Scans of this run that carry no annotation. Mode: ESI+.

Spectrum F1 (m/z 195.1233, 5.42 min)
```
79.0552;89
83.9202;108
107.0488;999
108.0531;83
124.0908;57
132.9704;95
134.9417;78
135.0450;737
136.0472;146
140.9487;91
140.9993;76
142.0786;97
144.9778;55
153.1449;148
172.9563;125
180.0958;91
```

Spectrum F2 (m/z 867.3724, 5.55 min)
```
168.9409;22
200.9493;23
227.1236;32
263.9413;26
278.9285;23
287.1730;26
418.9311;22
437.1988;71
449.2635;28
453.1660;999
454.1689;297
455.1686;145
456.1655;31
531.6636;23
609.3203;23
618.8039;30
675.8015;29
694.8929;21
777.7031;23
787.7988;26
795.1422;21
813.5981;26
```

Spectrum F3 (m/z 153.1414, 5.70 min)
```
92.8966;98
96.0533;93
99.0831;112
125.1102;159
141.0224;54
150.8957;90
153.1390;999
```

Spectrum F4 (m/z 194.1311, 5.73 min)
```
94.0756;62
107.0505;380
126.0597;51
134.0979;68
135.0452;999
137.0855;56
153.0452;88
164.9866;42
```

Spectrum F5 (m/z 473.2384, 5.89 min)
```
80.9467;452
82.9408;132
83.0627;129
121.0999;105
128.9510;97
228.9015;105
241.0536;135
247.0357;105
292.9076;172
301.1373;164
310.8868;167
332.9635;102
413.2339;264
420.8323;124
431.2424;482
437.2665;999
438.2676;240
449.2550;124
450.2616;124
460.7173;105
470.2630;127
473.2366;121
```

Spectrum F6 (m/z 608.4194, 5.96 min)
```
195.1375;28
215.1801;25
247.1669;49
261.1866;39
275.2000;29
339.2657;66
340.2669;37
357.2792;999
358.2819;341
359.2881;36
394.2650;39
394.7628;30
403.2683;60
403.7671;39
412.2758;25
431.2470;150
432.2500;83
449.2572;312
450.2639;61
467.2691;163
468.2610;28
599.4197;42
```

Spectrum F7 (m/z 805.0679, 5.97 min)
```
357.2803;29
415.2821;999
416.2857;214
417.2890;21
433.2925;162
434.2975;37
```

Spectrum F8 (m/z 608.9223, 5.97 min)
```
133.1035;37
135.1178;30
163.1437;40
221.1555;48
229.1946;33
243.2104;89
247.1691;49
270.9726;51
339.2633;30
340.2701;49
357.2791;999
358.2810;308
359.2829;38
394.2619;48
403.2742;66
403.7656;30
431.2458;91
432.2532;45
449.2564;217
451.2657;36
467.2659;170
468.2602;61
```

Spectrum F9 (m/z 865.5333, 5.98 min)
```
80.9481;56
82.9455;34
91.0513;39
241.1146;32
330.1785;38
365.3571;31
415.2838;117
437.2652;211
438.1388;27
438.2742;28
445.2591;29
469.2517;31
473.2415;999
474.2483;365
475.2385;165
476.2431;147
580.1701;29
666.8549;24
667.7624;31
720.8587;23
796.2084;38
825.5370;36
```

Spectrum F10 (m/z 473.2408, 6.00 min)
```
80.9469;504
82.9451;274
251.0546;145
270.0656;90
363.1787;182
395.2222;86
413.2334;139
413.2762;102
415.2835;999
416.1866;98
416.2874;82
431.2487;351
432.2117;92
432.2660;114
433.2873;123
437.2037;90
437.2608;450
438.2703;116
449.2593;165
450.2520;96
467.2693;249
468.2459;123
```

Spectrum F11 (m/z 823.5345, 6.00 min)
```
133.0584;80
181.0611;76
184.0740;78
200.9648;124
353.1487;98
393.0536;84
430.8120;102
431.2548;401
437.1886;152
437.2636;999
449.2582;517
450.2752;86
451.1967;80
467.2680;197
497.1992;86
547.2342;114
555.1950;120
609.3755;118
650.2372;78
655.1510;112
715.1905;78
823.5374;794
```

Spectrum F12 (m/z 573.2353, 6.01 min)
```
128.9527;93
135.1210;104
153.0907;64
167.1033;73
180.0355;100
198.0904;65
411.8723;73
416.2817;129
437.1716;65
437.2193;114
437.2641;999
438.2672;175
438.3328;67
449.2541;78
478.3056;65
491.1820;69
505.2514;103
515.1636;69
523.2346;77
531.1846;69
545.1936;80
570.1887;73
```

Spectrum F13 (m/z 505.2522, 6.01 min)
```
107.9696;91
140.0679;111
201.1608;98
220.9352;98
229.2020;115
240.2287;84
320.2089;91
361.1460;95
379.2517;80
380.2524;82
413.2395;175
421.7232;104
424.2404;122
430.2000;80
431.2456;278
432.2450;131
437.2646;999
438.2738;335
449.2531;222
455.2756;89
467.2799;109
479.7353;109
```

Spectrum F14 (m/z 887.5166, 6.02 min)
```
96.9244;95
128.9492;93
159.0964;87
261.0919;87
335.1506;77
415.2800;185
437.2645;301
438.2809;149
495.1530;83
495.2221;999
496.2238;210
497.2241;268
498.2374;83
500.2607;127
508.2705;120
548.2663;95
573.2063;83
614.7393;81
733.7963;85
788.0527;87
835.4692;102
845.5257;150
```

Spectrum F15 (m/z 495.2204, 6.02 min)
```
90.9780;110
104.0707;45
110.0728;56
113.0013;56
136.9292;69
164.1026;57
173.1249;75
184.8900;59
247.1719;68
256.9812;56
321.1120;78
415.2920;65
420.1866;50
437.2633;999
438.2628;109
438.2993;103
440.2594;65
449.2037;54
449.2750;57
455.2831;62
477.2484;51
493.3328;54
```

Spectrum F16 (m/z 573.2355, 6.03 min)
```
236.9261;82
300.8992;82
306.8369;87
352.8141;84
359.2110;77
397.0959;113
400.8020;96
415.2643;75
437.2639;999
438.2595;106
438.3195;101
446.1475;94
467.2661;68
482.0185;84
505.2530;253
513.1566;94
515.1824;84
529.1755;82
529.2285;89
530.2118;68
570.1740;101
571.2885;82
```

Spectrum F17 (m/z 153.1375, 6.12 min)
```
96.0777;79
125.1063;109
127.0922;62
151.1132;105
153.1393;999
```

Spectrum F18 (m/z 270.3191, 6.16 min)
```
122.0905;88
133.9734;74
155.0591;37
167.9675;90
173.1053;74
186.2194;414
222.1406;67
234.1221;119
242.9677;67
268.1770;61
270.3165;999
```

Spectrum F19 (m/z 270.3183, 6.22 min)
```
95.0844;99
102.1271;96
137.9196;117
186.2236;402
227.1444;112
242.1026;104
263.0497;80
263.1014;117
270.3144;999
```

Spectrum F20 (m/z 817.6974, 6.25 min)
```
184.0235;30
184.0735;999
185.0761;133
200.9516;28
226.9491;106
264.2689;34
305.1469;32
321.1394;34
349.0038;28
388.8624;29
402.8396;29
427.1986;28
432.8506;32
465.0774;28
468.7753;30
476.8409;40
548.2605;31
583.3574;37
643.7524;31
644.0214;28
681.0712;28
718.7553;30
```

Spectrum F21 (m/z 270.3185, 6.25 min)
```
164.9271;203
184.2092;198
186.2233;999
188.2274;193
206.0826;153
227.1531;252
254.2414;129
```

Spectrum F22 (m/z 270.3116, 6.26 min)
```
84.9587;160
102.1262;393
123.1136;160
132.0789;189
165.0908;262
186.2219;999
209.1184;150
```

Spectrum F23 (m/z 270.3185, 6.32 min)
```
85.0786;51
100.0735;85
107.0794;102
112.0780;97
133.0592;78
164.9279;127
184.1077;93
186.2190;246
187.2248;141
196.0661;66
218.9813;83
229.0557;163
238.1180;93
240.2275;78
254.2472;127
270.3159;999
```

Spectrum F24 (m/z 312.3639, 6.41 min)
```
93.0700;29
102.0888;23
154.1560;30
184.8828;20
209.1173;23
268.3007;30
272.0369;24
312.3622;999
```

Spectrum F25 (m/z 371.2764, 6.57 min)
```
142.9976;75
145.1006;83
147.1122;55
184.0756;55
185.8894;136
187.0938;85
189.1593;57
195.1326;75
205.1181;72
209.0807;66
209.1311;64
245.1549;113
308.1712;81
317.1649;72
355.2576;64
368.4154;66
371.2772;999
```

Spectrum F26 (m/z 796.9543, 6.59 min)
```
85.0477;62
126.0564;121
127.0573;83
135.0007;67
138.0546;100
140.0697;62
184.0719;999
186.0751;74
187.0863;105
204.0888;119
205.0914;83
264.2690;83
353.2537;65
355.2198;72
356.2636;110
411.3456;77
427.7831;69
474.2005;85
500.8631;69
517.2010;85
560.3180;96
647.5039;82
```

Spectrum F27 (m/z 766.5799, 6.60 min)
```
126.0580;67
165.0558;60
184.0746;278
184.8913;87
208.8925;67
226.9508;523
263.1992;80
275.1996;80
279.1534;62
294.8682;74
362.8421;62
391.8509;71
426.8222;76
437.1745;62
444.7064;65
604.5423;113
637.0424;83
646.8439;62
676.5255;69
703.7233;64
738.3759;62
766.5818;999
```

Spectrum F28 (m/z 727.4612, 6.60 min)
```
184.8868;81
200.9479;158
215.1028;87
226.9522;164
264.2711;89
280.8619;89
282.8343;104
320.8593;81
322.8680;83
324.8163;87
332.9190;118
373.2356;83
388.8566;100
409.2335;79
437.0892;95
526.7280;91
542.5077;170
627.5980;97
685.4296;135
724.6476;93
725.5700;81
727.4573;999
```

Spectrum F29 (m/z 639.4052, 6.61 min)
```
90.9764;75
158.9674;63
174.9498;60
179.0737;61
184.8930;125
194.9625;67
198.0672;61
200.9503;167
225.8815;63
227.8806;72
242.8474;96
251.9195;67
264.9264;87
283.2850;104
294.8730;63
296.1565;63
361.8883;85
378.9036;79
402.2021;67
433.1894;70
595.1906;68
639.4111;999
```

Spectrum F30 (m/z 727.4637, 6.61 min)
```
90.9750;78
120.9679;93
124.9991;117
142.1185;89
149.1311;111
177.1730;99
184.0757;140
184.8889;97
200.9483;80
226.9530;78
237.1131;89
252.8772;134
296.1539;109
320.8586;84
388.8688;117
420.9021;84
509.6732;122
589.5718;76
628.8039;78
666.4871;124
685.4440;177
727.4644;999
```

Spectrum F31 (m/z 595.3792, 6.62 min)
```
90.9760;70
128.9552;77
216.9241;55
252.8838;66
256.9908;57
262.1846;90
264.2655;64
264.9325;100
270.3049;98
283.2639;97
284.9237;79
311.3012;64
329.1643;79
342.8176;75
401.2757;63
409.1045;57
414.7853;64
505.4307;90
576.4354;82
592.3896;72
593.5441;75
595.3828;999
```

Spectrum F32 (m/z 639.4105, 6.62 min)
```
90.9781;57
128.9466;61
129.0498;56
133.0258;70
163.0316;56
200.9503;65
201.0148;82
202.8967;89
203.1079;87
253.2721;64
264.2751;70
283.2777;59
304.0864;103
339.0638;65
351.1386;65
369.0674;59
378.2707;106
417.3074;70
455.2083;61
511.2772;62
637.4613;59
639.4096;999
```

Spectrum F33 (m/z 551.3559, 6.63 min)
```
126.0539;90
137.1282;76
147.0788;95
147.1184;108
162.9465;131
177.0172;118
199.0947;81
252.2714;152
264.2701;595
280.9186;102
281.1921;92
282.2823;99
282.7583;76
298.3275;115
320.8495;81
360.0446;74
409.3117;95
465.2500;81
481.7297;104
534.4731;69
549.2202;74
551.3551;999
```

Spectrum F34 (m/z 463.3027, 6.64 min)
```
90.9748;84
113.0547;94
120.9876;117
134.0199;112
197.0176;105
198.1295;87
199.0900;107
219.1329;69
224.8856;135
237.1149;84
247.2030;99
262.8657;74
299.0581;74
339.1650;112
365.1649;56
385.8012;71
404.2830;102
425.2625;84
448.2914;82
461.0398;79
461.2328;89
463.3045;999
```

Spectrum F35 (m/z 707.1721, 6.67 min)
```
96.9226;115
97.0645;136
120.0037;127
126.0546;215
138.0576;133
184.0726;999
200.9529;197
204.0821;118
226.8812;142
226.9565;685
231.0969;121
238.9302;151
310.9263;254
329.1306;121
355.2742;121
380.1673;127
430.8369;197
437.2059;251
452.8613;127
481.2848;145
703.6455;121
704.4627;158
```

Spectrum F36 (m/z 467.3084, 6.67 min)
```
115.8507;99
116.9906;52
117.0927;65
164.1542;68
179.1029;50
184.8866;74
300.0461;74
322.3209;115
323.8377;63
328.2973;77
329.2100;72
343.2262;97
353.1817;47
387.2445;59
422.2733;86
447.3389;56
448.4562;54
449.9314;61
464.3039;59
465.2307;75
465.4231;54
467.3118;999
```

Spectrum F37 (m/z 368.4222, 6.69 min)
```
83.0828;47
89.0610;55
184.0878;60
184.8929;112
185.8921;49
189.1043;40
197.0559;51
212.9747;30
215.1033;51
220.8659;46
225.1007;33
237.1114;24
267.0005;39
349.1490;52
356.2660;37
368.4256;999
```

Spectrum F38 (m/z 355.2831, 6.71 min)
```
101.0411;170
115.0598;178
119.0865;65
129.0738;112
133.0716;49
133.1061;131
139.0931;59
141.0564;69
145.1033;72
147.0852;100
147.1159;102
163.0929;74
165.1612;157
181.1567;74
184.8852;147
189.1268;74
189.1601;57
199.1450;82
243.1750;43
253.1326;63
313.3467;108
355.2817;999
```

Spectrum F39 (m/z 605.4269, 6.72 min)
```
138.1371;44
158.9651;43
184.8841;53
200.9512;999
201.9595;50
203.0093;36
226.9511;42
242.9376;45
252.2657;52
264.9267;42
287.1530;47
311.0037;45
336.9292;47
378.2522;42
402.9489;45
407.8149;37
408.0283;33
451.2199;48
497.2504;42
498.8362;41
549.2513;42
605.4206;988
```

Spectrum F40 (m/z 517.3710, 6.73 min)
```
90.9752;60
97.1005;89
107.9669;98
128.9549;75
158.9662;53
180.0865;50
184.0718;63
204.0443;67
224.8784;53
242.8377;89
253.2667;53
256.2376;104
257.2709;90
264.2651;301
273.1479;52
282.2771;125
299.0591;82
449.3823;64
451.2540;110
515.2863;63
515.3356;87
517.3718;999
```

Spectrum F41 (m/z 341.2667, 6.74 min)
```
79.0541;41
81.0697;54
82.0729;46
83.0838;50
86.0978;99
95.0863;66
96.0878;60
100.0745;58
101.0585;52
115.0981;77
128.1430;50
135.1188;54
136.1180;58
196.1661;71
209.1898;57
230.2498;54
264.2694;66
278.1344;57
325.2939;42
341.2697;999
```

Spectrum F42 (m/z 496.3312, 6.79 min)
```
90.9761;589
122.9479;78
153.0543;69
158.9649;822
159.9673;84
177.1081;84
182.8871;80
185.8858;90
212.2466;82
226.9511;999
232.9076;69
270.8928;84
281.1519;86
357.2542;105
435.2351;82
437.2586;72
450.2956;82
451.3258;80
491.2909;80
494.2255;107
494.5622;78
496.3283;669
```

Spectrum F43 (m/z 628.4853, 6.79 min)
```
90.9761;152
128.9534;89
158.9625;166
184.9019;111
200.9495;103
209.1174;127
218.9232;89
226.9577;81
236.2005;99
257.2025;87
286.9801;123
287.0570;115
292.8695;101
323.2635;83
337.2548;138
409.2614;95
427.2495;107
461.3419;103
557.3464;99
560.5024;999
561.5034;328
562.5085;101
```

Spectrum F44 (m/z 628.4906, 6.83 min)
```
90.9763;74
95.0855;34
110.0659;35
113.0403;39
139.0753;33
156.0057;36
158.9649;67
200.9470;49
207.0244;33
216.9222;55
216.9426;34
226.9541;117
251.1307;30
352.9637;35
368.1364;29
487.1086;47
495.0148;29
560.4297;56
560.4985;999
561.5061;373
562.5132;107
611.3788;32
```

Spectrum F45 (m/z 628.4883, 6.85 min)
```
164.0321;21
200.9487;36
217.0820;25
226.9502;45
242.9525;22
264.2759;26
313.1756;21
356.0650;25
360.8932;26
377.2454;42
390.3107;24
560.3940;25
560.4409;23
560.5014;999
561.5114;316
562.5126;148
605.4007;31
611.6367;21
624.5441;43
625.3055;28
626.6755;22
```

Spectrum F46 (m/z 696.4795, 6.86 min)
```
90.9768;42
128.9546;62
158.9639;72
200.9560;47
216.9260;130
226.9521;94
253.2762;51
352.9003;37
354.8984;51
427.2465;58
438.8237;49
447.7053;41
458.2022;36
485.9648;47
497.2277;42
507.1856;38
559.3624;56
560.5027;999
561.5028;411
562.5267;37
662.3204;38
694.6318;156
```

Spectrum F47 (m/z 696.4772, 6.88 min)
```
128.9507;37
144.0764;34
158.9657;45
200.9496;42
216.9297;97
218.9207;45
226.9521;137
259.1314;30
291.9051;31
308.8551;28
352.8090;54
354.9073;31
423.2695;28
455.1736;44
552.5131;30
560.5036;999
561.5020;428
562.4399;30
562.5070;72
564.5008;61
694.3672;28
694.6448;145
```

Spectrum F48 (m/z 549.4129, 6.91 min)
```
120.0958;301
135.1272;314
184.8821;347
207.1047;185
218.9207;171
226.9491;324
228.9601;208
275.1592;176
286.3211;213
298.3564;254
298.8985;190
340.9671;194
352.9012;199
353.2831;282
419.1822;171
437.2650;338
487.2556;176
503.1363;227
505.2385;176
546.3974;231
547.3740;370
549.4089;999
```

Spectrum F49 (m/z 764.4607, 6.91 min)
```
83.0599;67
90.9774;300
128.1412;61
158.9640;999
159.1117;111
174.9574;65
176.9985;77
184.0755;699
184.8897;87
200.9462;107
216.9245;156
226.9524;657
276.2316;67
291.8955;65
359.1568;82
535.3542;75
556.8176;81
560.5071;294
561.5112;136
627.0236;65
728.5899;75
761.1685;100
```

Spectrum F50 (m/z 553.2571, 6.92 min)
```
83.0641;28
90.9749;42
99.0894;25
119.0895;18
158.9656;30
184.8928;22
231.1191;21
239.1238;22
265.2636;27
336.0417;21
352.8293;20
411.2086;19
415.2783;31
419.1803;70
420.1865;68
434.3410;22
463.1647;20
474.2130;20
550.5605;22
550.6284;151
551.6332;56
553.2581;999
```

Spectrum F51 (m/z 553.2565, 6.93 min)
```
85.1048;25
128.9550;28
158.9633;35
185.8928;28
224.2523;26
225.1153;26
226.9512;30
264.2674;72
270.2813;44
282.2740;42
308.0210;31
311.3102;25
419.1943;58
420.1868;95
438.2813;40
470.4523;35
550.3438;43
550.4124;34
550.6303;132
551.3589;83
551.6290;126
553.2562;999
```

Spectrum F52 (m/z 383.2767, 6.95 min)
```
109.0995;69
150.1272;75
157.0242;94
169.0489;135
185.8917;47
213.1868;106
250.0636;90
255.1258;80
264.2718;69
299.2071;77
314.0715;75
325.1300;67
383.2743;999
```

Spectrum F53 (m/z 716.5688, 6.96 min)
```
83.0865;30
174.9512;60
184.0735;999
185.0794;35
200.9501;54
242.9459;37
252.2689;114
253.2741;64
264.2694;854
265.2720;172
266.2801;35
282.2784;120
310.9283;35
336.9271;32
506.4946;55
507.5028;31
518.4948;245
519.4968;44
520.5093;39
536.5020;72
536.5423;40
578.5099;28
```

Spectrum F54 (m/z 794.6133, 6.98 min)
```
90.9770;49
158.9653;47
184.0719;55
200.9538;25
226.9518;41
252.8783;31
320.8640;40
336.9222;31
372.8873;22
388.8507;37
394.8993;24
409.2705;25
455.9194;23
499.9816;26
542.7393;31
560.4952;35
578.1512;27
613.5803;24
666.4293;32
757.5206;25
792.6689;30
794.6087;999
```

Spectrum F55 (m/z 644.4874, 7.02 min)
```
200.9506;153
236.9887;40
264.2695;28
272.1893;36
310.9282;60
312.2337;28
320.8590;27
341.1707;26
342.2410;31
451.1313;35
489.2188;28
506.2634;31
529.4074;30
576.4956;999
577.3458;27
577.4962;409
578.5015;106
581.3087;35
598.4851;43
601.4206;31
641.3700;33
641.4257;46
```

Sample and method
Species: Porphyromonas sp. oral taxon 278
Acquired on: maXis
Study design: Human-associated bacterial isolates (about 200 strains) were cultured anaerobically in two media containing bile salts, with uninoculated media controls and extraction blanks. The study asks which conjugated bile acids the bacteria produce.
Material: bacterial culture
Strain: Porphyromonas sp. W7784
Medium: fecal culture medium with bile salts
Method: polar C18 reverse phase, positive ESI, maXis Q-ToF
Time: 72 h anaerobic incubation
Extract: methanol
Study: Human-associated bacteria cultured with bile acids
